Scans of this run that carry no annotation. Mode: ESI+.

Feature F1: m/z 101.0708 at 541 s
mz[100.075]=23
mz[100.101]=19
mz[101.071]=100
mz[101.112]=26

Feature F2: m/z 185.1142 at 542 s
mz[98.063]=74
mz[100.075]=54
mz[100.956]=73
mz[101.054]=80
mz[109.082]=100
mz[112.110]=64
mz[116.971]=58
mz[126.050]=36
mz[126.099]=59
mz[126.964]=18
mz[143.958]=62
mz[161.973]=53
mz[167.091]=39

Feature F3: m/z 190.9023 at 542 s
mz[86.060]=37
mz[87.042]=100
mz[93.049]=40
mz[105.048]=46
mz[111.091]=39
mz[130.089]=97
mz[132.060]=40
mz[145.064]=11
mz[147.082]=50
mz[148.084]=31
mz[149.083]=42
mz[150.103]=38
mz[151.109]=23
mz[158.080]=22
mz[164.927]=13
mz[172.107]=47
mz[174.102]=28
mz[190.901]=31

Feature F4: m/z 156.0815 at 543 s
mz[95.085]=22
mz[124.086]=19
mz[129.092]=25
mz[139.089]=22
mz[145.004]=11
mz[156.081]=100

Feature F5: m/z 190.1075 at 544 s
mz[87.045]=32
mz[88.071]=14
mz[89.080]=16
mz[129.074]=17
mz[130.085]=31
mz[135.079]=18
mz[147.087]=12
mz[149.085]=20
mz[151.102]=11
mz[151.188]=5
mz[161.096]=21
mz[172.086]=13
mz[173.107]=20
mz[186.102]=9
mz[190.110]=100

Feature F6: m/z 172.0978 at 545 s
mz[112.078]=38
mz[114.057]=37
mz[114.093]=34
mz[137.957]=34
mz[172.101]=100

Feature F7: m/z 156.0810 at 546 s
mz[113.072]=20
mz[113.101]=9
mz[114.091]=24
mz[127.072]=18
mz[156.080]=100

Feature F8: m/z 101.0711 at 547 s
mz[96.664]=20
mz[101.072]=100

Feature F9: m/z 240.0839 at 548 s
mz[80.947]=29
mz[87.048]=45
mz[96.926]=34
mz[100.075]=29
mz[122.057]=27
mz[133.088]=28
mz[138.025]=40
mz[158.083]=34
mz[169.094]=29
mz[169.133]=29
mz[172.100]=69
mz[173.105]=55
mz[180.061]=32
mz[184.201]=29
mz[186.219]=32
mz[201.099]=34
mz[217.001]=31
mz[240.082]=100

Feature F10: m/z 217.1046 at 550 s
mz[80.945]=15
mz[107.059]=12
mz[148.087]=4
mz[148.930]=15
mz[158.120]=17
mz[161.059]=9
mz[162.087]=11
mz[171.096]=14
mz[172.096]=16
mz[173.073]=16
mz[176.142]=19
mz[177.117]=18
mz[188.093]=18
mz[193.019]=2
mz[200.079]=19
mz[217.105]=100

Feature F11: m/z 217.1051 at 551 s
mz[80.950]=16
mz[94.955]=5
mz[101.058]=13
mz[102.952]=1
mz[104.985]=6
mz[116.072]=16
mz[125.094]=12
mz[158.081]=12
mz[162.112]=15
mz[171.075]=12
mz[172.094]=8
mz[172.156]=11
mz[176.094]=17
mz[181.121]=2
mz[199.099]=11
mz[201.059]=8
mz[201.107]=11
mz[217.105]=100

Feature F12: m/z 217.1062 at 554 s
mz[80.949]=12
mz[90.977]=7
mz[141.076]=19
mz[159.089]=10
mz[160.092]=13
mz[175.059]=14
mz[175.109]=14
mz[177.109]=19
mz[178.099]=10
mz[182.072]=15
mz[184.098]=14
mz[198.141]=18
mz[217.105]=100

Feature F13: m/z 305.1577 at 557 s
mz[80.947]=13
mz[107.968]=7
mz[113.063]=15
mz[159.054]=14
mz[165.108]=8
mz[171.974]=10
mz[176.165]=9
mz[198.090]=10
mz[228.081]=13
mz[228.141]=9
mz[232.089]=13
mz[235.137]=9
mz[246.071]=8
mz[279.276]=4
mz[291.308]=14
mz[303.140]=21
mz[303.240]=13
mz[305.157]=100

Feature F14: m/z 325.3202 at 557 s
mz[90.976]=24
mz[97.102]=34
mz[114.091]=27
mz[146.913]=21
mz[147.121]=25
mz[158.965]=45
mz[171.148]=28
mz[172.096]=24
mz[213.146]=20
mz[225.100]=23
mz[259.108]=26
mz[259.149]=18
mz[263.892]=20
mz[264.286]=20
mz[266.109]=20
mz[307.186]=25
mz[308.260]=25
mz[325.324]=100

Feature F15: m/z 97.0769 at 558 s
mz[96.045]=24
mz[96.065]=17
mz[97.076]=100

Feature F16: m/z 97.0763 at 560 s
mz[97.077]=100
mz[97.296]=15

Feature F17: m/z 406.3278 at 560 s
mz[127.083]=69
mz[140.097]=44
mz[172.979]=42
mz[178.968]=41
mz[195.124]=42
mz[202.050]=60
mz[212.114]=46
mz[229.196]=54
mz[238.950]=42
mz[265.033]=43
mz[270.979]=38
mz[332.149]=42
mz[338.202]=49
mz[339.168]=40
mz[360.318]=100
mz[389.320]=54
mz[404.326]=40
mz[406.332]=97

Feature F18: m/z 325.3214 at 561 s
mz[90.976]=32
mz[156.091]=26
mz[158.967]=38
mz[163.096]=30
mz[184.992]=37
mz[198.104]=39
mz[204.095]=26
mz[255.113]=37
mz[259.136]=26
mz[264.147]=33
mz[267.164]=34
mz[267.264]=28
mz[279.114]=33
mz[291.189]=26
mz[321.093]=27
mz[323.177]=37
mz[323.304]=26
mz[325.318]=100

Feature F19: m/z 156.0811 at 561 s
mz[113.044]=17
mz[113.065]=13
mz[156.081]=100

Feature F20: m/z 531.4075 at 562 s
mz[105.001]=48
mz[123.009]=77
mz[129.104]=39
mz[172.101]=48
mz[216.922]=58
mz[226.949]=55
mz[254.105]=44
mz[268.146]=43
mz[273.197]=43
mz[286.910]=39
mz[291.197]=45
mz[336.818]=43
mz[338.111]=39
mz[413.189]=42
mz[438.280]=50
mz[483.978]=44
mz[513.402]=39
mz[531.414]=100

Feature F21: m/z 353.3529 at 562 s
mz[90.978]=28
mz[103.077]=33
mz[150.985]=36
mz[186.116]=26
mz[214.257]=33
mz[216.937]=31
mz[217.197]=25
mz[226.947]=26
mz[231.157]=26
mz[254.139]=26
mz[284.806]=31
mz[309.333]=28
mz[320.260]=32
mz[336.260]=26
mz[351.212]=36
mz[351.227]=25
mz[351.239]=32
mz[353.357]=100

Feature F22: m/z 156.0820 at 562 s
mz[85.078]=18
mz[156.081]=100

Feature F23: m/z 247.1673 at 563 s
mz[101.062]=30
mz[107.965]=65
mz[124.088]=100
mz[137.050]=22
mz[147.094]=34
mz[164.116]=40
mz[164.802]=43
mz[172.098]=34
mz[184.109]=32
mz[186.110]=40
mz[187.099]=33
mz[187.118]=26
mz[190.119]=31
mz[200.859]=23
mz[207.137]=27
mz[211.128]=24
mz[230.130]=24
mz[247.170]=70

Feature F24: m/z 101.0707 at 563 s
mz[89.989]=16
mz[101.071]=100

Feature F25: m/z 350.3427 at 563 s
mz[90.976]=24
mz[96.922]=11
mz[98.106]=22
mz[123.113]=16
mz[133.060]=13
mz[137.132]=15
mz[180.873]=12
mz[183.093]=15
mz[185.171]=12
mz[194.107]=13
mz[195.127]=15
mz[224.197]=11
mz[230.139]=11
mz[230.961]=14
mz[268.267]=17
mz[308.341]=12
mz[347.746]=15
mz[350.344]=100

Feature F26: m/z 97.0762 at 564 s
mz[79.386]=56
mz[97.076]=100

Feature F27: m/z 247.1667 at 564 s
mz[80.947]=53
mz[87.044]=33
mz[124.088]=100
mz[136.084]=31
mz[147.089]=29
mz[148.099]=29
mz[165.117]=29
mz[172.100]=34
mz[173.099]=39
mz[175.083]=37
mz[186.159]=39
mz[189.120]=29
mz[202.876]=31
mz[203.154]=29
mz[207.150]=40
mz[217.130]=29
mz[219.159]=32
mz[247.164]=33

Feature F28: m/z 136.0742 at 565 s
mz[96.071]=76
mz[118.079]=69
mz[119.067]=100

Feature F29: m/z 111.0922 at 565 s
mz[97.018]=14
mz[111.092]=100

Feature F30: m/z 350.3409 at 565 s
mz[97.104]=19
mz[122.106]=18
mz[125.130]=9
mz[136.072]=18
mz[148.979]=12
mz[171.135]=15
mz[184.887]=12
mz[198.188]=12
mz[223.160]=15
mz[224.075]=20
mz[249.141]=13
mz[277.178]=12
mz[281.284]=22
mz[287.156]=12
mz[293.062]=8
mz[321.311]=12
mz[348.196]=10
mz[350.342]=100

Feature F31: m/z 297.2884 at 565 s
mz[90.980]=35
mz[97.102]=34
mz[129.050]=27
mz[143.083]=45
mz[149.165]=31
mz[152.045]=37
mz[163.000]=43
mz[170.094]=30
mz[179.109]=35
mz[184.892]=100
mz[191.118]=35
mz[193.077]=32
mz[196.045]=28
mz[199.130]=35
mz[227.949]=27
mz[252.877]=92
mz[257.258]=31
mz[281.160]=29

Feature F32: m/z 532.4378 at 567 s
mz[90.978]=36
mz[115.024]=42
mz[143.017]=100
mz[161.024]=33
mz[186.903]=30
mz[217.080]=34
mz[224.075]=34
mz[227.004]=29
mz[252.880]=29
mz[305.172]=36
mz[329.214]=89
mz[347.232]=45
mz[462.890]=36
mz[475.443]=32
mz[504.392]=35
mz[515.423]=80
mz[516.417]=57
mz[529.359]=31

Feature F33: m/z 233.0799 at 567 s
mz[87.041]=19
mz[99.059]=14
mz[110.067]=18
mz[111.089]=18
mz[136.086]=18
mz[156.022]=21
mz[172.098]=100
mz[173.096]=31
mz[174.110]=20
mz[175.104]=17
mz[176.041]=24
mz[186.887]=20
mz[190.127]=14
mz[190.907]=17
mz[190.948]=19
mz[193.229]=11
mz[215.145]=12
mz[233.079]=94

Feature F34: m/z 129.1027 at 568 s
mz[75.025]=2
mz[85.038]=18
mz[87.044]=23
mz[87.057]=16
mz[129.104]=100

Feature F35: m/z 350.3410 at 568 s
mz[95.087]=43
mz[127.115]=17
mz[151.092]=19
mz[181.108]=23
mz[184.900]=19
mz[185.173]=19
mz[191.066]=17
mz[200.079]=18
mz[219.233]=18
mz[224.069]=20
mz[238.914]=23
mz[271.183]=19
mz[280.980]=18
mz[306.312]=17
mz[318.683]=22
mz[333.295]=18
mz[348.239]=17
mz[350.342]=100

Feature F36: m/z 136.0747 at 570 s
mz[93.101]=4
mz[96.067]=42
mz[118.034]=32
mz[119.062]=31
mz[122.086]=40
mz[136.075]=100

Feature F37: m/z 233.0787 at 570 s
mz[88.049]=16
mz[97.075]=14
mz[113.082]=16
mz[130.088]=13
mz[147.092]=12
mz[172.095]=30
mz[173.103]=15
mz[174.105]=10
mz[176.120]=11
mz[178.065]=16
mz[179.123]=11
mz[190.106]=14
mz[193.008]=12
mz[199.902]=17
mz[208.912]=15
mz[218.885]=11
mz[226.029]=16
mz[233.078]=100

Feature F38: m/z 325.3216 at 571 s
mz[83.091]=25
mz[90.978]=45
mz[133.085]=19
mz[158.901]=37
mz[158.962]=44
mz[175.130]=21
mz[177.111]=31
mz[200.859]=25
mz[224.123]=20
mz[237.101]=26
mz[238.247]=20
mz[257.115]=24
mz[299.148]=28
mz[307.151]=24
mz[309.784]=19
mz[323.158]=24
mz[323.182]=28
mz[325.324]=100

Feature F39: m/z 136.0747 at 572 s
mz[92.048]=18
mz[136.078]=100

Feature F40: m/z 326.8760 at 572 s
mz[90.978]=100
mz[123.116]=33
mz[158.969]=55
mz[161.074]=40
mz[162.064]=37
mz[172.093]=40
mz[181.199]=33
mz[187.096]=31
mz[199.180]=42
mz[216.079]=29
mz[222.233]=35
mz[229.148]=35
mz[307.189]=36
mz[308.860]=44
mz[311.188]=41
mz[325.202]=78
mz[325.265]=31
mz[325.324]=94

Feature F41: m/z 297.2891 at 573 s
mz[82.948]=49
mz[83.087]=54
mz[101.949]=34
mz[168.098]=51
mz[169.120]=56
mz[170.151]=50
mz[176.070]=58
mz[184.888]=100
mz[198.096]=40
mz[218.139]=30
mz[231.105]=42
mz[251.866]=40
mz[252.178]=43
mz[252.879]=47
mz[256.261]=12
mz[279.097]=65
mz[295.282]=38
mz[297.285]=54

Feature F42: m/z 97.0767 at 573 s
mz[97.040]=40
mz[97.077]=100

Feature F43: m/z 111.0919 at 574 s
mz[95.089]=16
mz[111.092]=100

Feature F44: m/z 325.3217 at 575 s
mz[83.082]=43
mz[90.976]=55
mz[96.930]=70
mz[97.102]=60
mz[122.082]=57
mz[133.017]=53
mz[143.116]=44
mz[158.964]=62
mz[189.024]=50
mz[192.024]=40
mz[200.933]=58
mz[252.191]=53
mz[264.180]=53
mz[284.290]=44
mz[285.286]=52
mz[302.030]=53
mz[307.188]=50
mz[323.310]=100

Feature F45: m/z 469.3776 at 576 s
mz[172.115]=85
mz[180.986]=54
mz[219.168]=37
mz[223.097]=41
mz[254.098]=54
mz[287.166]=46
mz[301.170]=41
mz[301.218]=47
mz[325.236]=34
mz[337.808]=53
mz[343.227]=46
mz[431.191]=52
mz[451.354]=41
mz[467.251]=35
mz[467.353]=47
mz[467.483]=39
mz[467.823]=38
mz[469.376]=100

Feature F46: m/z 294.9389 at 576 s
mz[90.976]=25
mz[125.087]=22
mz[145.123]=34
mz[158.963]=57
mz[172.102]=35
mz[183.099]=40
mz[209.142]=36
mz[211.137]=21
mz[212.138]=26
mz[226.954]=100
mz[226.983]=23
mz[239.071]=25
mz[248.022]=26
mz[248.197]=30
mz[264.179]=17
mz[267.177]=20
mz[279.224]=27
mz[293.140]=20

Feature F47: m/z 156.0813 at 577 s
mz[110.098]=14
mz[156.083]=100

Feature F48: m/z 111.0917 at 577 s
mz[93.047]=13
mz[111.093]=100

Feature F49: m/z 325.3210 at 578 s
mz[90.978]=28
mz[154.128]=16
mz[158.965]=14
mz[163.076]=20
mz[220.131]=9
mz[226.127]=17
mz[244.138]=16
mz[244.163]=14
mz[251.014]=17
mz[253.873]=17
mz[281.143]=10
mz[284.816]=17
mz[286.287]=17
mz[308.281]=19
mz[309.179]=11
mz[309.203]=15
mz[323.310]=32
mz[325.322]=100

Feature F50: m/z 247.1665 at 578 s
mz[80.948]=12
mz[101.064]=25
mz[124.088]=100
mz[125.085]=25
mz[135.977]=13
mz[149.080]=17
mz[150.070]=8
mz[162.907]=35
mz[172.102]=38
mz[178.105]=17
mz[185.089]=23
mz[186.112]=19
mz[187.113]=13
mz[187.140]=16
mz[206.140]=15
mz[207.103]=21
mz[218.101]=20
mz[230.124]=21

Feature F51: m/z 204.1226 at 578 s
mz[88.049]=33
mz[119.006]=19
mz[121.080]=29
mz[122.073]=25
mz[130.086]=24
mz[149.088]=18
mz[158.986]=20
mz[162.911]=18
mz[163.086]=26
mz[163.910]=22
mz[179.980]=19
mz[187.110]=21
mz[187.153]=11
mz[190.185]=21
mz[204.126]=100

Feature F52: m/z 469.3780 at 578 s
mz[90.978]=16
mz[90.997]=19
mz[147.007]=17
mz[158.966]=14
mz[183.047]=18
mz[217.086]=15
mz[240.080]=16
mz[254.098]=18
mz[285.150]=17
mz[328.154]=16
mz[329.217]=13
mz[333.012]=15
mz[349.156]=14
mz[353.255]=16
mz[371.905]=15
mz[414.746]=14
mz[467.357]=20
mz[469.382]=100

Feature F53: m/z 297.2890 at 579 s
mz[103.043]=43
mz[119.006]=35
mz[131.054]=48
mz[161.089]=5
mz[177.098]=47
mz[184.889]=42
mz[210.191]=30
mz[230.994]=14
mz[231.157]=38
mz[238.014]=10
mz[238.116]=20
mz[240.173]=32
mz[265.108]=49
mz[277.224]=27
mz[283.178]=30
mz[283.737]=19
mz[295.275]=44
mz[297.286]=100

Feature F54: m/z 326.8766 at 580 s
mz[85.097]=46
mz[86.092]=51
mz[90.977]=50
mz[101.076]=61
mz[113.070]=59
mz[127.148]=52
mz[147.003]=47
mz[158.965]=93
mz[190.904]=54
mz[196.092]=46
mz[279.905]=47
mz[282.272]=100
mz[285.306]=47
mz[307.193]=47
mz[308.187]=50
mz[325.168]=49
mz[325.323]=70
mz[325.365]=50

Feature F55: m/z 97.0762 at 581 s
mz[97.042]=19
mz[97.079]=100

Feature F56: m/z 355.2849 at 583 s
mz[90.978]=16
mz[110.069]=19
mz[170.190]=21
mz[184.893]=29
mz[185.891]=22
mz[188.920]=23
mz[214.106]=31
mz[245.031]=18
mz[249.103]=17
mz[297.136]=14
mz[303.223]=16
mz[320.955]=18
mz[322.324]=20
mz[337.191]=15
mz[339.143]=17
mz[353.169]=21
mz[353.350]=79
mz[355.281]=100

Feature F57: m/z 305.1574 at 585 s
mz[80.947]=12
mz[107.073]=11
mz[151.870]=7
mz[171.078]=10
mz[219.124]=11
mz[236.893]=6
mz[249.131]=3
mz[251.976]=4
mz[263.040]=7
mz[282.068]=12
mz[303.143]=7
mz[305.158]=100

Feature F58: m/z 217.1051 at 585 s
mz[80.949]=15
mz[82.946]=9
mz[90.978]=7
mz[148.949]=14
mz[158.080]=15
mz[161.122]=11
mz[191.151]=13
mz[217.104]=100

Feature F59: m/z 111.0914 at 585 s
mz[110.071]=44
mz[111.034]=10
mz[111.067]=23
mz[111.092]=100

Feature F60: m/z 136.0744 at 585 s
mz[109.072]=100
mz[123.145]=43

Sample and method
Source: Homo sapiens
Mass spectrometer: maXis (Bruker Daltonics maXis series)
Preparation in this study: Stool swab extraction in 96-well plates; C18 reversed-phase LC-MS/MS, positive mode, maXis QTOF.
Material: human stool
Project: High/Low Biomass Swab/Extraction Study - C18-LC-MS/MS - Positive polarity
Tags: HighBiomass, LowBiomass
